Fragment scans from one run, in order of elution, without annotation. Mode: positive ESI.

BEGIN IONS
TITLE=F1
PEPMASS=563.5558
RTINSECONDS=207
136.061 999
137.066 99
159.060 89
177.032 87
232.086 97
314.036 171
315.048 100
330.844 95
344.021 92
394.015 99
410.030 99
412.020 89
426.977 102
427.994 125
428.037 535
430.493 91
463.949 171
464.133 95
508.002 484
520.046 99
555.050 95
563.557 747
END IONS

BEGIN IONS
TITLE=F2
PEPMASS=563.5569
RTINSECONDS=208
136.061 999
137.066 206
149.078 91
157.111 83
177.033 152
312.049 187
314.040 200
315.042 105
330.059 153
332.049 105
335.087 102
394.008 240
395.010 145
410.025 101
411.021 118
428.035 890
463.946 93
472.535 85
507.998 572
561.154 121
561.763 86
563.555 755
END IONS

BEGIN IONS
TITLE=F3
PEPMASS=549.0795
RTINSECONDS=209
136.062 999
159.059 90
179.049 131
185.089 117
241.080 71
308.073 69
317.056 131
318.960 65
330.061 165
346.041 73
391.156 71
410.038 125
412.650 65
415.068 88
428.046 90
464.123 79
518.990 73
520.938 65
526.504 65
531.943 67
547.558 69
549.079 913
END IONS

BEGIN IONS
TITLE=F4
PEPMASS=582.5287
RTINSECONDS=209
126.058 166
129.102 153
136.044 180
136.063 940
179.049 288
212.099 153
227.120 153
274.103 315
275.969 153
277.973 171
386.800 158
394.989 166
424.505 166
431.932 175
444.146 203
447.527 171
514.983 180
555.550 189
569.055 185
579.521 175
579.760 216
582.531 999
END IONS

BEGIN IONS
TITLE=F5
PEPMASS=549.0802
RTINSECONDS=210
136.062 999
173.094 86
209.124 89
242.148 99
308.098 94
312.051 101
330.030 119
395.049 94
423.912 86
428.037 228
439.108 99
459.045 94
470.060 112
497.355 91
526.505 91
530.842 99
532.006 129
532.186 94
546.593 99
546.762 89
547.066 94
549.073 446
END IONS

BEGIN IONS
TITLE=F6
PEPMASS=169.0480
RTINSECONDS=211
96.080 83
97.075 102
100.991 80
124.047 83
128.991 150
134.959 45
136.048 102
144.018 111
144.989 92
147.000 73
147.983 86
151.011 67
163.134 73
165.005 73
169.050 999
END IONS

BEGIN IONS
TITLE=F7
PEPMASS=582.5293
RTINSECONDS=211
136.062 999
137.064 250
147.059 306
205.129 212
231.041 237
295.039 206
325.106 837
368.977 350
430.011 219
438.054 237
448.015 219
454.142 556
456.151 212
464.141 212
505.042 225
512.582 306
523.160 262
528.599 219
539.013 212
552.530 219
576.768 231
582.533 549
END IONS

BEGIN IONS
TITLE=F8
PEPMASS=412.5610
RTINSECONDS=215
97.027 135
101.064 84
120.067 87
129.100 89
136.062 999
136.933 140
157.044 112
162.043 191
183.080 107
198.014 76
214.101 76
281.100 538
299.052 150
329.155 110
336.116 82
348.068 219
354.219 87
359.071 181
396.084 89
397.022 94
398.226 120
410.227 105
END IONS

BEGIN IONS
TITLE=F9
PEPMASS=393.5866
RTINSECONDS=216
86.093 44
136.062 999
148.114 80
172.072 42
173.086 41
185.038 41
197.098 71
198.066 81
205.092 45
212.137 42
218.099 45
227.115 44
232.080 84
243.085 177
244.071 93
269.152 60
297.100 44
332.101 53
334.090 46
341.116 55
348.068 318
359.133 108
END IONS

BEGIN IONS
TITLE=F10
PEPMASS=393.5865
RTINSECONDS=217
84.079 42
97.028 53
119.036 47
122.984 34
136.063 999
137.068 58
172.090 108
189.029 42
210.105 39
211.115 48
217.118 51
224.113 37
243.089 201
244.093 104
302.357 37
308.088 36
341.129 105
348.072 335
349.076 86
359.092 52
360.142 57
378.089 51
END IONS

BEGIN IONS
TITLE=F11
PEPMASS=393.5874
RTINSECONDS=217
119.049 24
136.062 999
137.064 66
148.061 25
172.094 33
178.070 32
184.086 32
198.069 46
210.108 35
214.096 36
232.093 43
243.087 99
297.087 25
307.096 25
321.699 23
323.113 27
330.063 23
341.126 66
348.071 390
349.068 61
359.135 68
377.140 24
END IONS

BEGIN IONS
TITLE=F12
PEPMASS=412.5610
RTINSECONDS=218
76.023 40
97.028 51
110.072 70
119.037 61
136.062 999
136.930 110
137.067 50
154.940 102
189.121 46
193.991 37
219.138 49
244.980 38
281.105 62
300.044 73
317.053 61
328.367 37
347.982 40
348.070 312
361.002 53
373.055 43
379.022 67
397.023 112
END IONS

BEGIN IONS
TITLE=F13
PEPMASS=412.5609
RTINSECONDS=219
93.070 29
133.019 33
136.062 999
136.935 92
137.065 105
160.938 31
234.975 34
308.093 34
317.050 44
323.052 42
329.690 37
335.069 39
348.032 35
348.070 239
349.075 66
359.069 53
371.025 31
379.018 32
397.027 37
407.208 30
410.216 30
411.032 30
END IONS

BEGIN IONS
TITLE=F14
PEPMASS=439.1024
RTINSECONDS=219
102.060 68
119.037 72
136.062 287
148.073 54
157.074 61
172.087 86
186.104 54
227.058 56
227.115 57
243.086 103
251.140 90
341.124 220
342.126 68
348.070 244
369.023 57
394.988 54
396.101 186
412.505 51
419.261 56
421.081 71
434.899 56
439.104 999
END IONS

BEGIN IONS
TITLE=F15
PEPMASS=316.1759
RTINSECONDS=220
84.045 60
85.024 123
130.049 80
136.061 112
155.070 81
173.128 102
185.165 59
201.097 52
211.056 57
223.065 90
224.967 66
231.173 66
243.089 80
257.102 135
274.802 55
285.096 73
294.020 55
297.150 57
300.030 119
310.157 59
314.165 59
316.173 999
END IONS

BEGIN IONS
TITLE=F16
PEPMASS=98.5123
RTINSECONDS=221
87.001 999
90.007 441
95.010 588
END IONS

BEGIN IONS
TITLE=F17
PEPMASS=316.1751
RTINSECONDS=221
85.025 176
86.096 316
110.074 132
127.069 128
137.062 208
149.068 144
155.074 132
164.019 140
177.076 140
196.021 120
211.096 208
214.960 164
240.116 156
243.851 132
251.067 156
257.110 196
285.074 180
287.041 200
300.031 136
302.698 132
309.101 144
316.176 999
END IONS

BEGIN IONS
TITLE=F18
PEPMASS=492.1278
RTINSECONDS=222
76.021 175
136.059 222
139.003 266
142.030 64
157.015 211
162.023 355
179.049 790
185.051 89
185.085 80
187.053 67
233.064 227
243.138 77
268.048 63
308.088 422
362.263 64
363.089 280
365.099 105
387.134 75
417.093 178
439.757 216
490.230 102
492.127 999
END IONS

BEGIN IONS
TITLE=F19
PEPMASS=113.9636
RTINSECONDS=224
90.949 125
100.941 359
112.046 35
113.964 999
END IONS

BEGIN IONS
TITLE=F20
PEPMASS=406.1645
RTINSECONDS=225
81.064 118
100.076 307
120.085 118
129.097 200
162.019 389
174.097 211
175.090 244
191.108 152
205.095 152
259.112 422
261.113 226
278.117 333
305.957 192
331.130 122
341.057 141
382.866 137
386.059 144
388.153 155
399.235 200
399.926 122
404.212 130
406.166 999
END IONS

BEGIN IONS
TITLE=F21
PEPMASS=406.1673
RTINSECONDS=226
86.097 162
129.100 176
130.047 124
130.072 120
135.051 180
159.080 152
161.116 127
162.022 822
174.095 208
205.069 162
216.067 134
224.105 131
259.114 999
278.120 650
298.693 141
299.181 152
364.036 124
370.151 138
371.223 184
399.230 145
404.140 120
406.165 530
END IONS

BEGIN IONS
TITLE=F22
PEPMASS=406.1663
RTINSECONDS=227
86.099 240
100.074 345
130.051 260
136.063 207
140.083 150
162.024 166
190.046 138
259.095 171
259.118 292
261.110 187
277.129 146
278.115 158
289.096 179
310.190 158
314.122 138
331.155 215
362.664 142
380.209 183
386.152 183
404.184 187
404.220 227
406.162 999
END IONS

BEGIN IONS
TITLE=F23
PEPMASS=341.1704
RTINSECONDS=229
85.029 85
86.103 68
129.103 78
130.088 55
133.085 50
136.077 230
162.054 119
171.019 52
180.068 64
185.831 56
194.806 68
225.177 46
249.050 48
264.091 262
265.093 48
282.093 160
317.934 55
330.695 48
332.933 52
335.687 55
339.208 50
341.171 999
END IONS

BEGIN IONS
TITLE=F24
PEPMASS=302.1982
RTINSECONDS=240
84.046 261
84.082 108
101.062 148
124.061 148
129.078 113
133.009 113
135.086 276
145.033 148
158.081 113
165.066 123
180.977 113
189.126 123
199.041 143
241.062 113
245.179 148
267.141 172
270.125 133
281.081 192
282.126 133
283.131 138
284.148 143
302.196 999
END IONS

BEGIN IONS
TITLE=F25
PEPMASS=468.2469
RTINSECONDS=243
84.050 176
86.096 999
120.082 199
129.102 451
212.147 131
216.098 301
217.082 173
226.119 598
226.156 280
236.135 131
277.122 155
314.130 233
331.160 519
341.180 233
344.193 354
344.692 467
359.189 199
415.238 289
424.252 173
434.223 155
459.258 212
468.240 244
END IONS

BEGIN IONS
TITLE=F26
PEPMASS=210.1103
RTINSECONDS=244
137.108 65
143.990 61
149.097 61
150.931 61
157.004 105
164.089 75
167.967 153
176.050 41
177.012 102
177.909 68
182.920 54
184.044 102
192.046 92
192.087 65
199.045 129
205.985 58
210.111 999
END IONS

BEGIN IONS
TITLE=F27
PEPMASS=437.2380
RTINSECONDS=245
86.099 56
129.109 30
136.048 31
136.074 42
139.119 27
206.066 28
244.131 131
248.125 30
267.031 36
295.147 33
298.362 40
301.158 34
306.079 32
312.024 29
316.172 28
335.688 33
359.096 33
396.948 38
411.013 65
432.224 42
434.215 39
437.237 999
END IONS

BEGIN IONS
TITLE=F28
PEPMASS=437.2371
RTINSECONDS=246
84.046 96
84.083 71
129.101 111
136.060 101
209.065 61
212.109 66
255.070 69
261.101 62
308.087 67
315.099 56
340.099 64
371.008 64
383.191 62
402.879 69
406.078 73
407.132 59
411.021 74
412.021 61
427.871 88
435.152 61
435.212 76
437.234 999
END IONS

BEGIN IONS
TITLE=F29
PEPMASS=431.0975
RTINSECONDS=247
136.060 22
227.072 45
255.066 999
256.070 127
429.264 23
431.096 205
END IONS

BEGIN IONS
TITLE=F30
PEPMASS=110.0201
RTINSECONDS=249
77.999 324
81.072 185
87.005 999
96.010 278
97.022 324
98.010 287
99.015 546
99.949 240
END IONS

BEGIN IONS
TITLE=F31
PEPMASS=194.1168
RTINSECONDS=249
89.061 195
98.977 76
120.080 123
135.045 130
150.967 94
153.978 72
155.016 76
167.973 65
170.062 98
170.954 109
174.995 105
177.021 87
177.079 69
178.190 72
194.115 999
END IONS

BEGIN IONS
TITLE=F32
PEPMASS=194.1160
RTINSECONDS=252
98.974 71
119.046 71
135.043 86
136.062 53
136.089 81
142.952 36
144.058 86
146.015 66
152.965 43
152.996 86
158.064 66
167.044 84
173.129 61
178.107 56
194.115 999
END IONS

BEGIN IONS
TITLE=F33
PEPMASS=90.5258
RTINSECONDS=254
77.996 152
79.020 63
82.014 136
87.004 999
88.025 73
END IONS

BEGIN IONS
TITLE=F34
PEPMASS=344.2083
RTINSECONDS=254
85.029 141
105.071 56
124.009 54
129.960 62
135.055 58
135.078 66
141.091 97
147.054 56
165.090 77
171.062 66
183.153 94
217.885 60
219.138 56
229.159 92
250.149 75
253.104 66
289.329 96
306.671 60
326.059 84
337.700 56
342.236 56
344.207 999
END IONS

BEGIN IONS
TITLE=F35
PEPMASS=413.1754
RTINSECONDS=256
129.110 103
132.047 89
162.090 138
184.072 119
189.117 116
190.122 81
202.123 294
204.137 302
209.077 103
232.135 362
250.144 999
251.150 440
267.153 124
282.111 124
319.174 103
326.040 81
329.086 81
351.190 113
352.987 127
378.158 92
405.157 95
413.176 124
END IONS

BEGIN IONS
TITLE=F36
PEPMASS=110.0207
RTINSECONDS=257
77.999 184
82.995 430
86.009 753
87.005 999
90.009 338
96.009 891
96.998 492
98.013 430
99.006 507
99.946 230
END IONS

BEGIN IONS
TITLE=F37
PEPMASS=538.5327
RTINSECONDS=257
84.080 181
129.102 220
143.123 87
185.083 96
213.090 108
214.085 144
215.143 137
234.146 144
242.119 94
250.913 112
253.116 105
306.689 87
308.094 193
344.122 96
368.965 119
398.131 103
411.182 108
437.683 110
479.253 94
498.485 110
535.024 94
538.532 999
END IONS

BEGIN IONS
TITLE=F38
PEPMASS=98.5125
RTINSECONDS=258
87.002 999
END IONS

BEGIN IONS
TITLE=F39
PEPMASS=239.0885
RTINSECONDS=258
98.974 169
116.973 55
120.080 50
130.070 77
137.023 55
138.962 61
140.002 55
155.975 79
158.016 63
158.997 103
165.007 87
168.974 55
177.005 159
177.039 58
197.011 50
200.971 61
203.103 55
205.019 66
206.109 69
217.029 79
223.154 85
239.090 999
END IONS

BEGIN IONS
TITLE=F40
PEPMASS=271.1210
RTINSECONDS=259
76.021 103
116.016 35
130.049 27
142.032 24
144.012 20
148.075 56
162.020 75
176.104 59
179.048 260
188.109 29
192.136 33
216.137 48
217.146 24
233.061 70
234.149 999
235.153 167
END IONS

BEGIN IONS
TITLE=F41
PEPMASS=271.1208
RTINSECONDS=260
76.022 112
84.044 38
130.051 66
137.083 27
142.031 21
148.075 37
162.022 121
176.106 91
179.050 359
181.039 20
188.109 22
192.102 30
192.139 77
204.103 20
216.139 45
233.059 105
234.149 999
235.154 148
236.160 26
245.054 33
END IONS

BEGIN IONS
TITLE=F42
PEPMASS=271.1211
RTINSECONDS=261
76.022 100
130.049 115
143.034 64
144.011 88
149.061 80
162.022 263
163.100 74
165.011 70
176.108 59
179.048 373
190.040 59
192.139 195
204.105 62
206.154 57
211.983 59
216.135 154
225.085 60
231.125 60
233.074 59
234.150 999
235.152 242
245.056 123
END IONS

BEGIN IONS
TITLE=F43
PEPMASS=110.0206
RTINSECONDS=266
78.004 96
82.997 197
87.004 999
88.001 116
89.012 156
96.010 626
98.950 166
99.012 298
104.995 81
107.017 166
108.018 146
110.022 166
END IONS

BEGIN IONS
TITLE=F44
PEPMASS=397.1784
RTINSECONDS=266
84.045 60
127.122 58
137.087 64
156.975 64
176.106 100
179.046 68
187.111 70
188.107 102
193.141 56
234.089 120
234.150 999
235.153 146
254.934 58
264.109 60
269.114 56
270.121 74
276.056 56
284.016 64
314.188 82
325.076 56
391.234 56
394.945 58
END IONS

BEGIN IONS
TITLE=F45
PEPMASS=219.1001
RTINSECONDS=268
100.991 88
137.982 92
154.931 75
158.992 262
160.000 111
168.010 95
172.120 69
175.997 88
176.974 131
177.008 242
178.013 102
179.999 75
190.962 108
195.014 69
196.978 75
201.022 72
202.051 69
209.024 79
219.103 999
END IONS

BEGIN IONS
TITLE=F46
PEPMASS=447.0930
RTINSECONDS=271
215.071 34
243.067 23
271.061 999
272.065 116
273.064 28
447.092 296
END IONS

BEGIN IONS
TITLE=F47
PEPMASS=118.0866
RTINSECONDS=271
117.071 457
117.958 55
118.061 62
118.087 999
END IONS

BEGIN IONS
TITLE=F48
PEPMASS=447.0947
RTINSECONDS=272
86.096 58
130.054 43
136.061 97
169.059 53
183.033 36
183.152 44
191.123 37
197.063 39
229.161 57
243.069 72
251.927 36
271.060 999
272.065 128
273.062 37
285.048 40
307.088 35
349.013 39
368.740 41
381.102 36
408.724 49
413.105 43
447.092 191
END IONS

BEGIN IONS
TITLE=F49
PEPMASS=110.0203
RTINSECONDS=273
78.000 159
86.007 120
87.004 999
87.026 151
96.009 108
END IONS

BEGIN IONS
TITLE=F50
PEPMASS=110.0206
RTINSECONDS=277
77.999 222
86.028 139
87.005 999
90.006 124
96.009 131
97.002 109
104.035 95
END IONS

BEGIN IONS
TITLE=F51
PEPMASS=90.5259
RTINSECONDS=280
78.000 178
79.018 89
87.004 999
88.005 158
88.022 142
END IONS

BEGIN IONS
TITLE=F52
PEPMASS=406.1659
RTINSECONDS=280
91.056 126
128.105 122
129.069 175
169.091 103
184.102 126
202.092 305
221.111 126
224.965 137
241.143 107
251.070 111
259.109 168
277.119 236
285.110 133
310.057 111
320.180 133
358.120 137
364.951 130
387.121 137
388.229 130
403.447 130
404.184 172
406.165 999
END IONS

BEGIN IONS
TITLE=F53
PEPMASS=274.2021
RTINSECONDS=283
113.059 65
113.099 92
142.029 87
152.941 59
159.008 90
165.021 51
168.212 83
172.120 45
173.131 57
207.047 61
209.160 65
214.977 63
215.128 45
222.050 59
229.118 61
233.784 59
235.094 47
236.956 45
244.129 47
271.763 57
272.133 65
274.205 999
END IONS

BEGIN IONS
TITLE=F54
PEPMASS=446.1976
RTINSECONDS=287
84.080 190
129.105 190
136.061 175
162.021 254
179.049 200
196.132 122
237.123 150
271.061 200
272.088 147
298.188 129
299.142 999
300.147 161
308.089 161
320.173 132
324.092 143
325.199 143
371.158 229
407.134 122
412.024 122
418.864 208
433.734 129
446.197 799
END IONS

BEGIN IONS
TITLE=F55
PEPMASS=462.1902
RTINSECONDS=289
76.021 125
107.051 62
109.103 169
130.049 105
155.106 90
170.058 62
177.033 495
178.037 57
179.050 194
221.126 67
231.119 75
288.081 57
308.081 122
333.146 196
334.152 94
371.263 85
376.896 59
401.131 80
435.251 59
438.193 67
460.172 84
462.192 999
END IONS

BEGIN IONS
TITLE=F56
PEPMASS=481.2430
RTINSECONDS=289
105.987 56
159.029 61
159.089 58
161.100 56
177.130 56
215.137 55
217.169 58
269.169 90
273.125 65
287.198 301
288.205 73
289.212 65
305.214 999
306.218 75
353.127 65
360.187 61
399.081 64
418.402 65
418.743 61
418.866 65
461.189 64
481.241 324
END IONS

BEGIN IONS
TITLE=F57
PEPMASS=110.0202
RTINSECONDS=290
77.002 143
77.999 349
80.014 77
83.012 93
86.987 221
87.007 999
96.010 105
99.011 287
99.948 166
110.020 116
END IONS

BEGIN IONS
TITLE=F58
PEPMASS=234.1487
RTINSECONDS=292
131.002 80
144.017 77
148.075 303
149.055 73
161.066 73
162.095 70
165.058 77
168.943 67
173.079 70
173.963 112
176.107 303
177.007 67
188.106 96
192.131 67
192.886 96
192.999 80
193.979 112
216.141 259
217.130 102
224.065 93
232.052 163
234.152 999
END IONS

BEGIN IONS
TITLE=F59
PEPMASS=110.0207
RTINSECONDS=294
77.999 400
82.997 161
87.004 999
96.010 999
98.014 228
99.011 389
100.017 128
100.991 89
END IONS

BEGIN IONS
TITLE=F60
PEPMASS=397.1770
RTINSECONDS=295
132.079 89
137.063 92
176.114 75
177.110 141
192.139 118
193.053 80
205.104 92
221.037 80
234.149 999
235.155 123
267.121 100
295.002 83
308.963 121
337.157 95
337.197 77
353.106 83
358.035 75
367.844 89
367.996 83
374.049 75
377.183 86
395.168 299
END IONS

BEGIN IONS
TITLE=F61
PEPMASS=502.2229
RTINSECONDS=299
117.071 109
123.082 103
130.054 101
136.064 126
162.029 96
177.125 135
179.049 720
203.054 90
233.064 139
269.184 79
308.047 81
308.094 999
309.092 283
337.156 133
342.209 90
381.753 118
384.201 81
459.148 105
463.181 79
484.204 307
500.498 84
502.224 219
END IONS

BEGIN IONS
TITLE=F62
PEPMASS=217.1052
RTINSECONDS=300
128.988 114
131.951 140
134.956 68
135.005 84
137.141 140
155.977 103
156.965 80
157.068 80
159.051 106
164.965 122
170.004 91
172.074 72
174.088 201
176.022 68
176.933 118
177.041 171
189.112 72
192.978 148
201.115 80
207.031 72
217.108 999
END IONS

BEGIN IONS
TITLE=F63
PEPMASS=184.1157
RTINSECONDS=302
77.006 119
81.072 156
95.016 147
97.969 348
110.975 137
115.007 119
137.041 110
137.134 137
139.971 137
141.959 674
142.034 156
142.958 147
143.091 293
143.992 137
144.022 183
158.015 115
160.996 183
161.097 999
162.028 110
163.018 110
163.117 220
172.056 119
END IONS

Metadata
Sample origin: Mus musculus
MS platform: Bruker impact HD (Q-TOF)
Study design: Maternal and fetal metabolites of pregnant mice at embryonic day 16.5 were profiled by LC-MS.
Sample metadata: time: embryonic day 16.5
Title: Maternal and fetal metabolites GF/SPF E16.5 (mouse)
